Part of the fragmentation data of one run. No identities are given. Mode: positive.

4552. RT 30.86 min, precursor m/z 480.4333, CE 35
BEGIN PEAKS
462.076(100)
418.236(72)
406.838(49)
439.271(46)
434.925(42)
435.939(30)
373.017(16)
END PEAKS

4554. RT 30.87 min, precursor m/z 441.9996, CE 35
BEGIN PEAKS
424.178(100)
367.902(73)
404.970(44)
370.671(20)
315.069(19)
297.138(14)
258.124(13)
401.395(12)
END PEAKS

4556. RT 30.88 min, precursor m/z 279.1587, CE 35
BEGIN PEAKS
204.978(100)
149.029(28)
261.145(12)
237.768(6)
166.942(6)
201.080(4)
223.028(2)
221.221(2)
233.068(2)
196.859(2)
243.278(1)
94.944(1)
174.919(1)
108.999(1)
251.215(1)
END PEAKS

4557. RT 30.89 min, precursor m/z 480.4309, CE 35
BEGIN PEAKS
458.927(100)
435.235(79)
389.932(52)
438.964(49)
463.232(40)
444.045(40)
434.195(34)
282.054(30)
357.013(29)
350.958(29)
462.090(28)
465.227(20)
373.299(17)
END PEAKS

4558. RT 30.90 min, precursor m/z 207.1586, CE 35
BEGIN PEAKS
150.989(100)
132.981(51)
145.035(30)
88.984(18)
189.083(10)
100.985(3)
165.900(3)
186.052(2)
107.116(2)
123.048(1)
190.917(1)
161.070(1)
178.901(1)
119.054(1)
147.160(1)
163.094(1)
152.910(1)
137.014(1)
END PEAKS

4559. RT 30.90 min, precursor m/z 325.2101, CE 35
BEGIN PEAKS
269.125(100)
268.177(36)
307.089(3)
280.054(3)
213.135(2)
212.060(2)
309.140(2)
278.894(1)
282.703(1)
END PEAKS

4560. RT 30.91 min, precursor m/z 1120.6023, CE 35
BEGIN PEAKS
890.211(100)
END PEAKS

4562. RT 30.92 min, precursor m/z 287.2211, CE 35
BEGIN PEAKS
269.276(100)
174.980(46)
199.108(40)
189.120(25)
223.107(23)
224.844(22)
124.924(18)
245.170(16)
177.081(14)
110.842(13)
229.095(12)
270.116(12)
186.891(11)
242.302(11)
241.188(11)
246.108(10)
251.153(7)
142.898(6)
231.240(6)
162.991(5)
272.097(5)
178.988(5)
215.101(5)
271.141(5)
213.222(4)
183.153(3)
103.951(3)
99.030(2)
END PEAKS

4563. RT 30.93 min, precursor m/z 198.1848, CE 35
BEGIN PEAKS
82.910(100)
96.947(85)
107.015(63)
80.964(57)
121.014(54)
68.999(52)
93.019(49)
95.015(48)
111.024(41)
113.977(32)
128.063(29)
100.085(28)
125.047(28)
71.973(23)
85.914(20)
79.003(19)
109.009(18)
180.088(17)
66.918(15)
123.061(14)
70.966(13)
110.128(12)
156.036(12)
135.063(11)
84.941(10)
139.061(9)
124.121(8)
156.965(6)
END PEAKS

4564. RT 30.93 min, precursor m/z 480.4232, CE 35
BEGIN PEAKS
462.830(100)
462.026(61)
292.128(60)
451.842(59)
421.270(44)
377.324(43)
372.006(40)
439.403(27)
373.300(27)
END PEAKS

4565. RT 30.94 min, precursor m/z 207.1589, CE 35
BEGIN PEAKS
150.963(100)
133.057(49)
145.048(29)
89.044(21)
188.981(9)
166.056(3)
179.008(2)
119.094(2)
123.008(2)
161.083(2)
107.059(2)
190.151(1)
100.922(1)
149.005(1)
END PEAKS

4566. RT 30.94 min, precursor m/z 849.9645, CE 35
BEGIN PEAKS
778.641(100)
830.542(43)
813.997(35)
END PEAKS

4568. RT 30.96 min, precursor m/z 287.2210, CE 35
BEGIN PEAKS
174.941(100)
269.055(90)
198.998(85)
225.037(76)
229.124(58)
223.013(37)
149.094(37)
271.866(31)
242.141(25)
124.987(21)
271.033(20)
246.144(19)
211.118(19)
163.039(16)
110.989(16)
156.936(15)
245.207(15)
270.290(15)
259.069(14)
121.006(11)
147.067(10)
196.943(9)
247.142(9)
190.002(9)
251.066(7)
173.197(6)
248.232(6)
205.201(6)
END PEAKS

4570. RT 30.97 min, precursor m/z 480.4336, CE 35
BEGIN PEAKS
437.911(100)
462.996(72)
462.126(67)
451.713(61)
403.142(43)
424.670(42)
444.733(40)
438.761(37)
439.800(37)
456.231(29)
382.100(28)
178.960(23)
397.249(23)
436.031(18)
END PEAKS

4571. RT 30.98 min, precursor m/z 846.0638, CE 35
BEGIN PEAKS
828.503(100)
690.878(44)
608.448(38)
END PEAKS

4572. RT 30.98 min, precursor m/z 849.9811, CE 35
BEGIN PEAKS
308.150(100)
792.559(85)
END PEAKS

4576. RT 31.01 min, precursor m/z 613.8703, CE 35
BEGIN PEAKS
596.156(100)
582.375(95)
567.915(83)
595.250(54)
577.830(41)
298.181(38)
583.236(27)
296.814(24)
191.949(22)
END PEAKS

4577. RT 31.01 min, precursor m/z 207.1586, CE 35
BEGIN PEAKS
150.966(100)
132.940(53)
145.068(31)
88.922(28)
189.034(13)
107.039(3)
101.021(3)
123.052(2)
160.981(2)
147.099(2)
162.968(2)
165.978(2)
165.041(2)
119.050(1)
190.843(1)
83.032(1)
192.040(1)
END PEAKS

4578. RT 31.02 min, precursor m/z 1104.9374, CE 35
BEGIN PEAKS
1087.496(100)
1019.003(37)
END PEAKS

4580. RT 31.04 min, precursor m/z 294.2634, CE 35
BEGIN PEAKS
249.028(100)
275.904(4)
252.883(3)
173.110(2)
266.063(1)
END PEAKS

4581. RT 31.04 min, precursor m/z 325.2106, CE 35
BEGIN PEAKS
269.192(100)
268.286(44)
307.115(4)
279.963(4)
213.034(4)
212.052(3)
283.028(2)
278.818(2)
END PEAKS

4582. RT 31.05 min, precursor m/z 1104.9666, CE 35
BEGIN PEAKS
1096.130(100)
1022.650(94)
950.970(67)
END PEAKS

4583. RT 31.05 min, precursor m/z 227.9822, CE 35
BEGIN PEAKS
186.880(100)
210.130(12)
191.229(5)
209.118(5)
182.135(2)
168.989(2)
165.204(2)
95.058(1)
109.136(1)
199.095(1)
END PEAKS

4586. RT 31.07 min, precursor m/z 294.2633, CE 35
BEGIN PEAKS
248.976(100)
276.173(4)
252.980(4)
173.035(2)
276.925(2)
249.926(1)
231.143(1)
END PEAKS

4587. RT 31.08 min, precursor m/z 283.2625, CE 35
BEGIN PEAKS
265.223(100)
247.158(38)
135.080(20)
149.063(13)
108.982(13)
94.998(11)
121.089(10)
163.136(9)
241.091(9)
123.102(8)
191.185(8)
151.020(7)
169.051(7)
266.989(7)
237.017(6)
212.990(5)
125.124(5)
199.103(4)
165.140(4)
226.969(4)
111.113(4)
242.105(3)
185.090(3)
93.022(3)
80.943(3)
255.118(3)
221.102(3)
137.047(3)
END PEAKS

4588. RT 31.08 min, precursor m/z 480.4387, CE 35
BEGIN PEAKS
461.986(100)
379.302(82)
433.900(45)
167.145(39)
193.837(31)
394.093(28)
154.147(26)
448.092(22)
456.542(22)
464.170(20)
421.120(19)
276.133(14)
END PEAKS

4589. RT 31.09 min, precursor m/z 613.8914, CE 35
BEGIN PEAKS
357.304(100)
590.692(82)
252.113(58)
572.515(56)
595.518(53)
438.115(47)
441.785(37)
596.545(31)
END PEAKS

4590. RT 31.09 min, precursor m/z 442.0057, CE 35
BEGIN PEAKS
368.039(100)
382.986(79)
342.285(72)
422.356(72)
383.863(45)
349.342(41)
258.198(35)
385.326(33)
396.332(31)
315.116(27)
423.788(26)
354.006(22)
END PEAKS

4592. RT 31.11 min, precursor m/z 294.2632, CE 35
BEGIN PEAKS
249.056(100)
275.985(4)
230.959(2)
173.208(2)
253.107(2)
276.970(1)
END PEAKS

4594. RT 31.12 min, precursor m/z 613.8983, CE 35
BEGIN PEAKS
595.405(100)
580.768(91)
605.452(84)
596.260(72)
542.103(33)
569.891(29)
512.847(17)
END PEAKS

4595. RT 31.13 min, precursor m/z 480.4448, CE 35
BEGIN PEAKS
417.285(100)
462.983(51)
462.372(48)
455.083(39)
306.179(36)
421.132(30)
426.971(30)
210.878(29)
260.245(25)
238.092(23)
471.160(23)
445.318(22)
439.030(20)
361.194(17)
END PEAKS

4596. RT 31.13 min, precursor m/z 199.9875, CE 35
BEGIN PEAKS
158.948(100)
183.092(5)
182.123(4)
111.125(4)
82.878(3)
97.036(2)
98.044(2)
176.835(2)
111.985(2)
108.072(2)
END PEAKS

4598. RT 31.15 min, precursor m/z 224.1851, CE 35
BEGIN PEAKS
207.060(100)
182.857(78)
182.154(11)
206.232(10)
208.053(8)
200.885(6)
178.049(6)
164.965(4)
203.982(2)
209.153(1)
END PEAKS

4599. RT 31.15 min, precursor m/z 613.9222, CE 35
BEGIN PEAKS
578.010(100)
467.049(83)
358.084(77)
594.654(70)
554.732(66)
590.380(48)
586.677(46)
567.049(46)
558.878(42)
491.297(33)
596.042(29)
END PEAKS

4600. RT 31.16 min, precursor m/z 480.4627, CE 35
BEGIN PEAKS
461.701(100)
439.787(73)
438.704(70)
435.205(55)
265.269(47)
419.723(45)
332.275(43)
444.808(39)
366.729(37)
333.659(28)
463.239(21)
268.278(21)
END PEAKS

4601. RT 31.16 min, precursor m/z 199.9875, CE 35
BEGIN PEAKS
158.880(100)
183.049(4)
181.891(4)
111.060(3)
82.967(2)
97.052(2)
163.183(2)
121.990(2)
157.989(2)
98.016(2)
83.930(2)
164.163(2)
101.107(2)
111.995(1)
69.004(1)
95.959(1)
120.901(1)
128.057(1)
80.996(1)
176.875(1)
END PEAKS

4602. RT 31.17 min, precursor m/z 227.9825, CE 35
BEGIN PEAKS
186.915(100)
210.063(11)
209.194(9)
211.143(3)
191.218(3)
192.111(3)
95.003(2)
109.053(2)
120.995(1)
185.001(1)
122.925(1)
132.848(1)
203.932(1)
170.810(1)
END PEAKS

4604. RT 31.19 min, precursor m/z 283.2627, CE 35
BEGIN PEAKS
265.273(100)
247.256(49)
149.084(18)
135.066(16)
109.074(16)
95.009(14)
266.895(11)
165.046(11)
123.126(10)
241.223(9)
121.028(8)
151.110(7)
163.041(7)
177.109(6)
191.225(6)
227.176(5)
223.280(5)
106.959(5)
169.102(4)
213.224(4)
154.961(3)
237.193(3)
125.051(3)
152.938(3)
171.172(3)
199.094(3)
83.098(2)
238.933(2)
END PEAKS

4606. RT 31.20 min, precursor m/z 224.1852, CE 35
BEGIN PEAKS
207.109(100)
182.989(67)
208.064(7)
206.019(6)
178.088(4)
165.059(2)
174.169(1)
158.910(1)
210.175(1)
END PEAKS

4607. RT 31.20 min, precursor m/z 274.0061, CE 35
BEGIN PEAKS
255.209(100)
256.054(86)
232.947(64)
189.235(51)
163.088(48)
244.972(37)
204.000(36)
217.139(35)
211.159(31)
174.094(30)
203.098(29)
201.249(28)
162.097(26)
148.880(26)
228.108(20)
229.132(19)
147.888(19)
137.108(18)
232.045(17)
150.043(17)
230.183(9)
196.026(8)
171.074(8)
161.054(7)
END PEAKS

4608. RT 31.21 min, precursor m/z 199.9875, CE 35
BEGIN PEAKS
158.903(100)
183.100(4)
182.118(4)
110.985(2)
84.087(2)
83.019(2)
98.107(2)
181.159(2)
176.852(2)
112.045(1)
99.935(1)
81.035(1)
108.004(1)
END PEAKS

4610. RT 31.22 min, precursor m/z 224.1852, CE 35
BEGIN PEAKS
207.072(100)
182.862(73)
208.178(9)
178.038(6)
200.908(5)
206.021(4)
120.857(1)
203.851(1)
END PEAKS

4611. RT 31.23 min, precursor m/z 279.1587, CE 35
BEGIN PEAKS
204.819(100)
149.063(23)
261.160(10)
232.992(5)
166.966(4)
237.237(4)
243.247(3)
193.020(2)
238.183(2)
201.164(2)
221.116(1)
191.021(1)
122.882(1)
251.085(1)
110.911(1)
121.163(1)
END PEAKS

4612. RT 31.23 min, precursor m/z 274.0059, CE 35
BEGIN PEAKS
256.119(100)
255.273(91)
217.131(80)
233.001(65)
256.795(61)
149.162(44)
229.068(38)
177.217(37)
230.218(32)
214.924(32)
197.252(27)
231.069(22)
250.964(19)
132.980(17)
217.961(16)
232.263(12)
170.920(11)
135.165(10)
160.025(9)
257.956(9)
163.193(8)
175.145(8)
210.786(8)
259.026(7)
END PEAKS

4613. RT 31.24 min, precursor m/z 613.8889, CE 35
BEGIN PEAKS
595.898(100)
358.400(59)
489.820(43)
570.717(35)
359.085(29)
356.076(24)
576.643(23)
357.119(18)
END PEAKS

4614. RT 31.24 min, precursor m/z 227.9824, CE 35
BEGIN PEAKS
186.932(100)
210.108(7)
209.168(6)
211.165(3)
191.146(2)
199.137(1)
END PEAKS

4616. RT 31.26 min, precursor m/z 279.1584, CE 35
BEGIN PEAKS
204.864(100)
149.016(29)
204.101(13)
261.202(11)
166.980(8)
237.894(5)
221.097(3)
250.943(3)
237.257(2)
201.095(2)
220.028(2)
223.175(2)
233.159(2)
133.098(1)
263.062(1)
95.119(1)
252.046(1)
END PEAKS

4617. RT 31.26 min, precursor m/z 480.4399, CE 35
BEGIN PEAKS
357.794(100)
455.971(92)
435.253(80)
433.904(71)
421.005(53)
452.357(49)
439.953(49)
198.221(34)
461.481(32)
438.243(31)
361.289(31)
416.973(23)
END PEAKS

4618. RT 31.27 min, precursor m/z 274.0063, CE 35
BEGIN PEAKS
217.176(100)
256.309(97)
232.951(88)
189.213(56)
257.067(52)
228.050(41)
218.165(41)
204.083(37)
82.053(28)
189.895(27)
214.966(26)
203.186(25)
199.142(24)
212.257(20)
148.991(19)
231.805(18)
121.040(18)
162.090(18)
176.054(16)
243.918(14)
238.209(13)
150.051(13)
230.177(12)
123.042(11)
246.246(10)
96.955(10)
END PEAKS

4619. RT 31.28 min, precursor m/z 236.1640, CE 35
BEGIN PEAKS
166.107(100)
151.069(11)
180.149(3)
221.166(3)
218.056(1)
END PEAKS

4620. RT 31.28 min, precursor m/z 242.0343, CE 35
BEGIN PEAKS
200.883(100)
223.214(37)
134.976(16)
148.987(11)
206.166(10)
205.173(8)
164.045(8)
120.016(5)
136.990(5)
155.888(4)
127.107(4)
197.054(4)
140.021(4)
211.052(4)
121.142(4)
84.045(4)
81.010(4)
185.218(3)
169.174(3)
186.107(2)
222.033(2)
82.964(2)
218.885(2)
95.095(2)
182.207(2)
193.858(2)
73.952(2)
183.976(2)
END PEAKS

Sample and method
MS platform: LTQ-FT (Thermo Fisher Scientific)
Run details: a blank or control run
Study: LC-MS analysis of parsley
